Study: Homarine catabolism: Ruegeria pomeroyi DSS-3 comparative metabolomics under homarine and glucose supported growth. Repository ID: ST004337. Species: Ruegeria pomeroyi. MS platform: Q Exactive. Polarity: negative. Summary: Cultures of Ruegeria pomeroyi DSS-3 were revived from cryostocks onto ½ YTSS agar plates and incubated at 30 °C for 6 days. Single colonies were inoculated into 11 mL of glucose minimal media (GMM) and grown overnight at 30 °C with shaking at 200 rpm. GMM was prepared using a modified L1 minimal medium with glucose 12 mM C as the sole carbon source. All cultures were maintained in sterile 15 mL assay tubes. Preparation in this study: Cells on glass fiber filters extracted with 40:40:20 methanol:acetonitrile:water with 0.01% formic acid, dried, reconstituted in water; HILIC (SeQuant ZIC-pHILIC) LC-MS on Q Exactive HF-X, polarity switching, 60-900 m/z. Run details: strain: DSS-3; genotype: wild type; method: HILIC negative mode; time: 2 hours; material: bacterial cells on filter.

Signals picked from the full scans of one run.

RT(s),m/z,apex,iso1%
440,152.0456,5.2e4,-
440,150.0299,3.9e4,-
440,118.0035,3.4e4,-
441,294.8883,4.0e4,-
441,126.0298,3.6e4,-
442,195.9052,9.3e4,-
442,76.9868,4.8e4,-
442,132.0192,3.9e4,-
442,94.9964,3.8e4,-
442,114.9341,3.7e4,-
443,170.9960,9.8e4,-
443,272.8833,9.5e4,-
443,293.8911,6.2e4,-
443,78.9730,4.3e4,-
443,116.0341,4.3e4,-
443,187.0971,3.4e4,-
444,61.0165,2.8e5,-
444,174.9539,2.8e5,-
444,155.9460,1.7e5,-
444,233.9239,1.0e5,-
444,115.0326,9.0e4,-
444,196.9029,3.8e4,-
445,95.9749,1.0e5,-
445,156.9432,9.1e4,-
445,311.9017,8.4e4,-
445,123.0188,4.5e4,-
445,115.0024,3.3e4,-
445,140.0455,3.3e4,-
446,131.0833,2.1e5,-
448,121.0283,9.5e4,-
448,87.0075,4.4e4,-
449,112.0141,5.2e4,-
450,133.0396,4.7e4,-
450,76.0109,4.7e4,-
450,120.0192,4.1e4,-
450,89.0132,4.0e4,-
450,184.0620,3.8e4,-
450,134.0462,3.5e4,-
451,61.0166,3.1e5,-
451,312.8512,5.6e4,-
451,161.0825,5.1e4,-
451,61.0205,4.5e4,-
452,408.8389,1.3e5,-
452,100.9844,1.1e5,-
452,61.9980,9.6e4,-
452,84.0191,4.3e4,-
453,410.8364,1.5e5,-
453,314.8488,4.5e4,-
453,100.0392,6.5e4,-
453,69.0081,4.1e4,-
454,94.0285,5.2e4,-
455,61.0057,6.0e4,-
455,90.9701,5.0e4,-
455,119.0158,4.6e4,-
456,302.6824,1.1e5,-
456,201.0774,4.5e4,-
456,115.0057,3.9e4,-
457,107.0369,4.8e4,-
458,200.0935,6.9e4,-
460,304.6803,1.2e5,-
460,306.6781,1.0e5,-
460,178.9961,5.0e4,-
461,61.0165,3.0e5,-
461,61.0358,1.1e5,-
461,61.0037,7.4e4,-
461,185.0823,5.9e4,-
462,203.0820,6.0e4,-
462,71.0126,4.9e4,-
462,308.6760,4.2e4,-
463,360.8714,1.0e5,-
463,67.0289,7.6e4,-
463,113.0345,6.5e4,-
463,162.8402,5.6e4,-
463,202.0729,4.7e4,-
464,220.7664,6.0e4,-
464,179.8435,5.8e4,-
465,184.8222,2.2e5,-
465,176.9040,1.8e5,-
465,102.0548,1.3e5,-
466,61.0174,2.4e5,-
466,180.8263,2.0e5,-
466,184.0851,8.0e4,-
466,374.8686,5.0e4,-
467,218.8956,2.0e5,-
467,174.9059,1.7e5,-
467,356.8754,1.7e5,-
467,122.0844,8.1e4,-
467,296.6886,7.1e4,-
468,182.8242,3.7e5,-
468,305.6792,2.3e5,-
468,160.8421,1.1e5,-
468,72.9918,5.1e4,-
468,358.8557,4.4e4,-
468,292.1920,4.3e4,-
468,354.8776,8.3e4,-
468,300.6840,6.6e4,-
470,358.8733,1.6e5,-
470,116.0341,3.5e4,-
472,167.8507,7.1e4,-
472,181.8415,5.4e4,-
473,189.0772,4.1e5,-
473,144.0557,3.8e5,-
473,124.0505,3.8e5,-
473,173.0825,3.6e5,-
473,68.0129,3.4e5,-
473,173.0459,3.0e5,-
473,110.0348,3.0e5,-
473,90.0085,2.9e5,-
473,216.0886,2.9e5,-
473,108.0191,2.8e5,-
473,95.0238,2.8e5,-
473,138.0662,2.6e5,-
473,108.0555,2.4e5,-
473,232.9243,2.2e5,-
473,98.0235,2.1e5,-
473,111.0552,2.1e5,-
473,96.0554,1.9e5,-
473,134.0712,1.9e5,-
473,119.0603,1.9e5,-
473,93.0081,1.8e5,-
473,110.0428,1.7e5,-
473,97.0395,1.6e5,-
473,165.0773,1.5e5,-
473,146.0352,1.4e5,-
473,227.2828,1.4e5,-
473,74.0235,1.3e5,-
473,222.7644,1.3e5,-
473,67.0289,1.2e5,-
473,96.0078,9.9e4,-
473,84.0191,9.7e4,-
473,72.0078,8.0e4,-
473,61.0205,7.5e4,-
473,248.0795,7.2e4,-
474,61.0165,3.2e5,-
474,61.0006,3.0e5,-
474,61.1150,2.0e5,-
474,299.6852,1.1e5,-
475,256.8789,2.2e5,-
475,267.0735,1.4e5,-
475,210.0589,1.2e5,-
475,220.8936,9.6e4,-
475,169.8488,8.7e4,-
475,307.6774,5.5e4,-
476,301.6831,3.1e5,-
476,253.8835,2.7e5,-
476,96.9836,2.1e5,-
476,152.0344,9.7e4,-
476,206.1009,6.2e4,-
476,220.7664,5.7e4,-
476,325.1843,4.6e4,-
476,87.0187,3.7e4,-
477,216.8977,1.1e5,-
477,224.7624,9.0e4,-
477,92.0493,8.9e4,-
477,89.0231,7.4e4,-
478,172.0620,1.1e5,-
478,100.0392,6.3e4,-
478,308.6761,5.8e4,-
479,303.6812,4.1e5,-
480,255.8814,2.8e5,23
480,115.0753,1.7e5,-
480,112.9844,1.4e5,-
480,214.0801,1.3e5,-
480,168.0493,8.4e4,-
480,256.0859,5.1e4,-
481,134.9721,5.5e4,-
482,77.9683,2.0e5,-
482,221.1543,5.5e4,-
483,214.0810,1.3e5,-
483,292.0046,6.7e4,-
483,115.0057,5.1e4,-
484,115.0389,5.5e4,-
485,65.0133,3.2e5,-
485,125.0345,1.1e5,-
485,141.0004,7.1e4,-
485,98.0347,4.4e4,-
486,61.0167,2.4e5,-
486,276.8637,6.2e4,-
486,112.0141,5.7e4,-
487,410.8365,2.6e5,-
487,333.8590,1.6e5,-
487,336.3275,5.6e4,-
487,154.0864,5.2e4,-
487,61.0258,5.2e4,-
488,215.0738,1.4e5,-
488,312.8509,8.1e4,-
488,215.0093,4.6e4,-
488,127.0502,4.5e4,-
488,274.8659,4.0e4,-
488,129.0600,3.4e4,-
490,163.0616,1.9e5,-
490,149.0459,1.0e5,-
490,314.8488,5.5e4,-
490,225.0889,4.7e4,-
491,61.0007,2.6e5,-
491,334.8563,9.2e4,-
491,411.8359,5.8e4,-
491,486.8163,5.0e4,-
492,331.8611,1.7e5,-
492,76.9868,8.5e4,-
492,146.0350,5.0e4,-
492,156.9956,4.1e4,-
493,408.8387,2.0e5,-
493,281.2488,4.4e4,-
494,61.0046,5.6e4,-
494,392.8260,5.5e4,-
494,488.8141,5.0e4,-
495,121.0508,3.1e5,-
495,66.0085,2.4e5,-
495,61.0167,1.9e5,-
495,67.0289,9.7e4,-
495,155.9460,8.6e4,-
495,187.0618,7.2e4,-
495,135.0553,5.3e4,-
495,139.0502,5.2e4,-
495,117.9275,4.8e4,-
495,332.8837,4.7e4,-
495,260.1334,3.7e4,-
496,174.9539,1.5e5,-
496,194.9392,1.5e5,-
496,128.0091,9.6e4,-
496,156.9432,5.7e4,-
496,293.8912,3.7e4,-
497,173.9567,2.1e5,19
497,310.9020,1.9e5,-
497,78.9656,1.6e5,-
497,292.8916,1.4e5,-
497,313.9311,8.6e4,-
497,272.8834,6.3e4,-
497,87.0188,4.3e4,-
498,235.9533,1.0e5,-
498,144.0557,9.0e4,-
498,69.0081,8.1e4,-
499,257.7335,9.6e4,-
499,146.0714,8.5e4,-
499,116.0243,6.8e4,-
499,162.0776,6.2e4,-
499,123.0188,5.6e4,-
499,119.0603,4.8e4,-
499,72.0078,4.7e4,-
499,255.7356,4.3e4,-
499,260.7303,4.3e4,-
499,176.8165,4.1e4,-
500,259.7313,9.4e4,-
500,63.9994,5.7e4,-
501,65.9973,2.8e5,-
501,121.0508,1.7e5,-
501,108.0384,6.7e4,-
501,173.0460,6.6e4,-
501,230.9163,5.4e4,-
501,178.8145,4.8e4,-
501,84.0272,4.6e4,-
501,234.9213,4.3e4,-
501,184.0621,4.2e4,-
502,61.0176,1.2e5,-
502,137.0345,9.0e4,-
502,123.9009,8.2e4,-
502,172.0620,6.4e4,-
502,216.7801,6.3e4,-
502,473.2827,5.8e4,-
502,215.7809,5.7e4,-
502,115.0024,5.0e4,-
503,364.8891,1.2e5,-
503,114.0185,1.1e5,-
503,134.0712,1.1e5,-
503,84.0191,6.0e4,-
503,161.0824,5.9e4,-
503,152.0456,5.4e4,-
503,136.8764,5.3e4,-
503,72.9919,4.9e4,-
503,165.0772,4.8e4,-
503,94.0034,4.4e4,-
503,164.0820,4.3e4,-
503,191.0567,4.1e4,-
503,211.7859,3.9e4,-
503,116.0341,3.6e4,-
504,107.0239,1.5e5,-
504,213.7833,8.6e4,-
504,366.8862,8.0e4,-
504,174.0776,4.2e4,-
504,94.0285,4.0e4,-
504,292.1921,3.3e4,-
505,194.9052,3.2e5,-
505,61.0166,1.9e5,-
505,170.9960,4.8e4,-
505,126.9040,3.5e4,-
506,138.8742,6.4e4,-
506,195.9053,5.6e4,-
506,71.0126,3.5e4,-
507,156.9956,4.6e4,-
507,227.2819,4.3e4,-
509,98.9655,3.3e5,-
509,92.9267,2.8e5,-
509,221.1543,4.0e4,-
509,61.0367,3.4e4,-
510,95.9749,7.1e4,-
510,242.0782,7.1e4,-
511,61.0269,3.4e4,-
512,153.0383,8.1e4,-
512,213.0736,7.7e4,-
512,134.0461,4.1e4,-
514,227.2013,5.2e4,-
514,215.0093,3.6e4,-
515,61.0170,1.1e5,-
515,168.8354,9.5e4,-
515,212.9350,3.8e4,-
515,78.9656,1.2e5,-
515,116.0705,1.0e5,-
515,119.0239,4.2e4,-
515,184.0618,3.6e4,-
517,170.8324,1.2e5,-
517,173.8280,4.3e4,-
517,290.9057,3.9e4,-
517,281.2486,3.6e4,-
517,172.8296,7.7e4,-
517,172.0620,6.1e4,-
517,170.9960,5.1e4,-
517,268.9015,4.8e4,-
517,135.0665,4.7e4,-
517,202.0728,4.7e4,-
517,146.0350,4.6e4,-
517,116.0242,4.6e4,-
517,210.0780,4.2e4,-
517,165.0772,3.6e4,-
517,201.0769,3.6e4,-
517,183.0668,3.5e4,-
517,120.0192,3.4e4,-
519,151.0252,1.6e5,-
519,281.1119,3.5e4,-
520,98.9478,3.4e5,-
522,163.0616,1.9e5,-
522,122.0348,1.6e5,-
522,161.0451,6.3e4,-
522,67.0289,5.5e4,-
522,140.0455,4.8e4,-
522,138.0298,4.2e4,-
522,126.0297,3.7e4,-
523,74.9606,5.7e4,-
523,191.0126,5.4e4,-
523,61.0044,3.8e4,-
523,273.1013,3.4e4,-
524,132.8991,9.0e4,-
524,335.9024,3.7e4,-
525,136.0119,9.7e4,-
525,227.2795,4.1e4,-
526,132.9532,2.5e5,-
526,328.1686,1.0e5,31
526,150.0412,4.6e4,-
526,61.0089,4.4e4,-
526,238.1276,3.8e4,-
527,189.0155,1.7e5,-
527,124.1208,1.3e5,-
527,223.0285,8.7e4,-
527,304.9335,5.8e4,-
527,154.0420,5.5e4,-
527,306.9307,5.4e4,-
527,329.1526,4.9e4,-
528,294.1178,4.2e4,-
528,61.0207,3.6e4,-
529,164.0344,5.1e4,-
529,137.9856,3.5e4,-
529,107.0369,3.3e4,-
530,210.9377,7.0e4,-
530,131.9558,4.2e4,-
531,165.0186,7.5e4,-
531,62.9841,4.0e4,-
531,61.0110,4.0e4,-
531,129.0546,3.6e4,-
532,61.0167,2.1e5,-
532,293.1144,2.0e5,-
532,242.1033,6.0e4,-
532,330.1656,4.8e4,-
532,128.8910,3.7e5,-
532,61.0011,1.5e5,-
532,188.0922,1.4e5,-
532,155.9102,1.3e5,-
532,157.9073,1.0e5,-
533,135.8937,1.5e5,-
533,260.1334,1.4e5,-
533,101.0595,7.3e4,-
533,210.0589,4.8e4,-
533,152.8828,4.3e4,-
534,136.8906,4.0e5,-
534,70.9448,2.4e5,-
534,227.0227,4.0e4,-
535,336.8986,1.3e5,22
535,210.9378,7.3e4,-
535,335.9022,3.6e4,-
536,187.0970,8.6e4,-
537,128.9981,1.5e5,-
537,311.9121,1.1e5,-
537,130.9951,1.1e5,-
537,276.9316,8.7e4,-
537,225.0256,8.7e4,-
537,235.9533,3.7e4,-
538,137.8908,6.4e4,-
539,312.9085,3.9e5,26
539,390.8859,3.9e4,-
542,332.9158,3.1e5,-
542,257.9247,6.6e4,-
